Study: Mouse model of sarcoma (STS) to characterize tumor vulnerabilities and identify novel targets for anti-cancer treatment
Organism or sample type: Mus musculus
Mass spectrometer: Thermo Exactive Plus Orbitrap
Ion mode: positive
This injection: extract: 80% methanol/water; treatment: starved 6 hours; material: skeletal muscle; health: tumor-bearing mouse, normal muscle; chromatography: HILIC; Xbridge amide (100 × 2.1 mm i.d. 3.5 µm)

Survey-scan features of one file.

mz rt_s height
317.869 544 5.7e4
176.849 544 5.2e4
624.750 546 3.0e5
570.763 546 2.7e5
490.884 546 1.8e5
410.804 546 8.4e4
756.683 546 6.5e4
808.669 546 6.4e4
544.739 546 5.6e4
320.917 546 5.3e4
583.280 546 5.0e4
608.719 547 3.5e5
630.782 547 2.9e5
632.782 547 1.8e5
572.761 547 1.2e5
136.887 547 7.4e4
539.764 547 7.4e4
534.806 547 7.2e4
476.782 547 3.5e4
138.920 548 3.6e5
474.784 548 2.2e5
528.772 548 1.3e5
172.907 548 1.2e5
376.807 548 1.1e5
350.783 548 7.5e4
196.944 548 5.9e4
534.787 548 5.7e4
472.786 549 4.7e5
412.765 549 3.9e5
374.810 549 3.3e5
430.795 549 2.4e5
510.742 549 1.9e5
414.763 549 1.9e5
532.807 549 1.3e5
766.713 549 1.2e5
632.760 549 1.2e5
512.741 549 8.8e4
336.854 549 8.1e4
334.816 549 7.5e4
178.865 549 7.4e4
634.763 549 6.7e4
670.718 549 6.1e4
377.931 549 5.9e4
574.741 549 5.5e4
566.709 549 5.1e4
571.765 549 4.8e4
568.706 549 4.7e4
312.828 549 3.5e4
416.761 549 3.2e4
214.850 550 3.4e5
350.896 550 1.8e5
104.107 550 1.4e5
474.766 550 1.1e5
334.919 550 1.1e5
296.928 550 1.0e5
572.742 550 9.8e4
252.806 550 9.7e4
98.926 550 8.3e4
336.949 550 8.2e4
634.739 550 7.0e4
374.905 550 6.8e4
352.893 550 5.3e4
476.764 550 5.3e4
412.823 550 5.1e4
112.896 550 5.0e4
137.046 550 4.9e4
768.694 550 4.4e4
404.751 550 4.2e4
390.831 550 4.1e4
244.911 550 3.5e4
232.842 552 4.4e5
316.786 552 3.0e5
176.884 552 2.8e5
231.989 552 2.6e5
276.832 552 2.2e5
207.989 552 1.9e5
252.919 552 1.8e5
370.754 552 1.6e5
236.941 552 1.5e5
376.789 552 1.4e5
234.840 552 1.2e5
317.042 552 1.1e5
232.074 552 1.1e5
306.775 552 1.1e5
415.019 552 9.3e4
372.752 552 8.2e4
414.745 552 8.1e4
388.720 552 6.9e4
336.915 552 6.5e4
246.005 552 5.3e4
238.940 552 5.1e4
432.841 552 4.9e4
318.784 552 4.8e4
512.721 552 4.6e4
512.996 552 4.4e4
550.678 552 4.3e4
338.832 552 4.2e4
401.003 552 4.2e4
303.026 552 4.1e4
313.144 552 4.0e4
